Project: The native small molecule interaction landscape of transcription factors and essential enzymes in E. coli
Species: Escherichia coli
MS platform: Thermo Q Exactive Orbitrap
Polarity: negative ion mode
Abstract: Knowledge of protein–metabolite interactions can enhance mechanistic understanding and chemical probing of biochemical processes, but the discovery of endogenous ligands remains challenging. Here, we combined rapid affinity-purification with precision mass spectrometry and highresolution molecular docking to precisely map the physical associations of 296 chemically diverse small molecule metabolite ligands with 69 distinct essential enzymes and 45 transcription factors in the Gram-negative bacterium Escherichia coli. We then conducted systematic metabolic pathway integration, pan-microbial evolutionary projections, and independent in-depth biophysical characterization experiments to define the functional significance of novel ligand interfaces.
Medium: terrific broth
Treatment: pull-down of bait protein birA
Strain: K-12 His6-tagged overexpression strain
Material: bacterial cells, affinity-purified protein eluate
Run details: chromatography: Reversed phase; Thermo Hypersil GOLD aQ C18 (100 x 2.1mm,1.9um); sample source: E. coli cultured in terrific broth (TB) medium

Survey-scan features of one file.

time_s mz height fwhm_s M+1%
154 125.899 1.3e4 12 -
156 178.071 4.4e4 83 -
156 283.118 1.4e4 42 -
156 179.107 1.1e4 12 -
156 121.069 1.1e4 22 -
157 224.077 2.6e4 91 -
157 402.006 1.3e4 19 -
157 109.941 1.3e4 29 -
157 205.086 1.2e4 54 -
157 214.152 1.1e4 23 -
158 193.923 1.7e4 69 -
158 271.228 1.5e4 28 -
158 664.745 1.1e4 17 -
160 149.933 1.5e4 56 -
160 387.842 1.2e4 21 -
160 141.029 1.1e4 21 -
160 134.060 1.1e4 15 -
160 142.899 1.1e4 10 -
160 281.139 1.0e4 22 -
161 200.894 2.1e4 68 -
161 134.922 1.4e4 59 -
161 251.128 1.4e4 64 -
161 157.013 1.3e4 31 -
162 452.816 1.6e4 71 -
162 147.044 1.2e4 15 -
162 230.103 8.2e3 6 -
163 270.812 4.6e4 246 -
163 125.898 1.7e4 18 -
163 168.910 1.4e4 47 -
163 137.891 1.4e4 14 -
163 152.985 1.3e4 13 -
165 119.049 1.1e4 14 -
166 118.050 2.8e4 111 -
166 162.076 2.8e4 301 -
167 148.039 1.2e4 6 -
167 311.223 1.0e4 9 -
169 143.914 1.1e4 19 -
170 492.809 1.5e4 41 -
170 144.990 8.8e3 13 -
171 270.215 1.6e4 71 -
174 132.065 1.5e4 71 -
175 195.029 1.2e4 23 -
175 282.875 1.1e4 8 -
175 120.080 1.0e4 13 -
177 250.144 1.5e4 65 -
177 198.936 1.0e4 13 -
179 293.175 1.7e4 95 -
179 283.155 1.5e4 90 -
179 180.066 1.4e4 31 -
179 1281.974 1.2e4 19 -
181 269.077 2.5e4 33 -
181 204.087 1.5e4 65 -
181 249.097 1.2e4 18 -
181 118.997 1.2e4 12 -
181 201.040 1.1e4 17 -
183 196.024 1.5e4 36 -
183 201.149 1.5e4 72 -
183 1381.968 1.4e4 37 -
183 186.121 1.3e4 54 -
183 214.189 1.2e4 68 -
183 134.060 1.1e4 15 -
184 356.000 1.2e4 28 -
185 125.899 3.8e4 17 -
185 300.018 2.1e4 37 -
185 154.013 1.3e4 41 -
185 167.107 1.3e4 50 -
185 263.113 1.2e4 14 -
185 239.201 1.1e4 19 -
185 134.024 9.8e3 9 -
186 355.340 1.4e4 49 -
186 269.176 1.4e4 82 -
186 285.271 1.2e4 13 -
188 226.108 1.6e4 50 -
188 281.139 1.3e4 13 -
188 164.034 1.2e4 29 -
188 221.066 1.1e4 8 -
188 227.986 1.1e4 18 -
189 297.134 1.2e4 35 -
190 298.247 1.0e4 10 -
192 147.044 1.5e4 17 -
192 456.803 1.3e4 17 -
193 297.959 1.3e4 82 -
194 215.111 5.1e4 29 -
194 133.065 1.4e4 87 -
194 193.050 1.3e4 36 -
194 120.080 1.3e4 17 -
195 240.124 1.8e4 18 -
195 137.096 1.3e4 12 -
197 180.988 1.6e4 122 -
197 207.102 1.5e4 64 -
197 219.123 1.4e4 9 -
197 201.039 1.4e4 18 -
197 178.079 1.2e4 15 -
197 232.090 1.1e4 9 -
198 170.045 4.4e4 63 -
198 165.091 1.7e4 194 -
199 150.956 2.2e4 120 -
199 237.087 2.1e4 9 -
199 258.134 2.0e4 24 -
199 169.069 1.7e4 68 -
199 196.024 1.6e4 23 -
199 148.039 1.5e4 12 -
199 176.894 1.5e4 24 -
199 149.000 1.4e4 12 -
199 116.024 1.3e4 23 -
201 247.118 1.4e4 31 -
202 261.098 1.8e4 95 -
202 226.071 1.8e4 76 -
202 263.113 1.4e4 12 -
202 195.050 1.2e4 15 -
202 191.070 1.0e4 5 -
203 180.066 2.3e4 100 -
203 259.082 2.2e4 50 -
203 242.103 1.8e4 74 -
203 301.165 1.8e4 10 -
203 210.040 1.7e4 61 -
203 166.022 1.4e4 70 -
203 221.117 1.1e4 8 -
204 230.103 6.0e4 27 -
204 117.045 2.0e4 115 -
204 118.997 1.8e4 18 -
204 186.084 1.6e4 26 -
204 192.066 1.2e4 12 -
206 216.095 1.3e4 14 -
207 341.288 2.2e4 47 -
207 127.014 1.8e4 179 -
208 125.899 7.4e4 19 -
208 188.092 3.4e4 27 -
208 197.902 1.4e4 17 -
210 235.118 2.2e4 221 -
210 222.040 1.9e4 12 -
210 199.006 1.8e4 10 -
210 245.066 1.7e4 44 -
210 150.063 1.4e4 36 -
210 303.108 1.3e4 19 -
210 1381.968 1.3e4 14 -
210 221.066 1.2e4 12 -
211 152.107 3.0e4 20 -
211 275.150 2.2e4 77 -
211 193.034 1.2e4 9 -
212 355.340 1.2e4 13 -
213 207.102 1.4e4 24 -
215 145.013 1.8e4 86 -
215 160.896 1.8e4 18 -
215 270.215 1.5e4 12 -
215 188.100 1.4e4 109 -
216 256.082 2.8e4 14 -
216 120.900 1.4e4 8 -
216 116.042 1.4e4 128 -
216 285.271 1.3e4 10 -
216 216.830 1.2e4 8 -
217 118.903 4.2e4 28 -
217 116.906 3.8e4 38 -
218 305.124 2.5e4 58 -
218 319.139 2.0e4 36 -
218 211.060 1.6e4 31 -
218 179.019 1.5e4 10 -
218 349.186 1.5e4 12 -
218 193.050 1.3e4 12 -
220 293.124 3.6e4 19 -
220 303.145 2.5e4 52 -
220 125.034 1.9e4 245 -
220 212.092 1.6e4 72 -
220 456.803 1.4e4 27 -
221 291.145 6.9e4 18 -
221 270.134 2.0e4 5 -
221 277.165 1.6e4 6 -
222 328.049 2.1e4 6 -
222 116.938 2.0e4 79 -
222 233.190 1.4e4 56 -
224 167.107 1.7e4 13 -
224 133.065 1.5e4 27 -
224 132.065 1.4e4 10 -
224 245.139 1.4e4 20 -
224 161.063 1.4e4 10 -
224 141.029 1.3e4 18 -
225 167.034 5.0e4 27 -
225 312.914 1.6e4 10 -
225 309.170 1.2e4 17 -
226 307.139 1.8e4 72 -
226 219.050 1.6e4 13 -
226 211.170 1.5e4 18 -
226 192.066 1.3e4 23 -
227 226.994 3.3e4 8 -
227 239.067 2.4e4 6 -
227 402.883 1.6e4 18 -
230 334.150 3.9e4 12 -
230 171.011 2.0e4 14 -
230 162.981 1.8e4 52 -
230 283.191 1.8e4 234 -
231 173.117 3.8e4 381 -
231 297.959 1.4e4 26 -
231 255.160 1.3e4 13 -
231 231.123 1.3e4 10 -
231 231.175 1.2e4 10 -
234 151.042 2.5e4 9 -
234 250.144 1.4e4 20 -
235 350.838 1.3e4 27 -
236 233.924 2.5e4 110 -
236 235.097 1.9e4 5 -
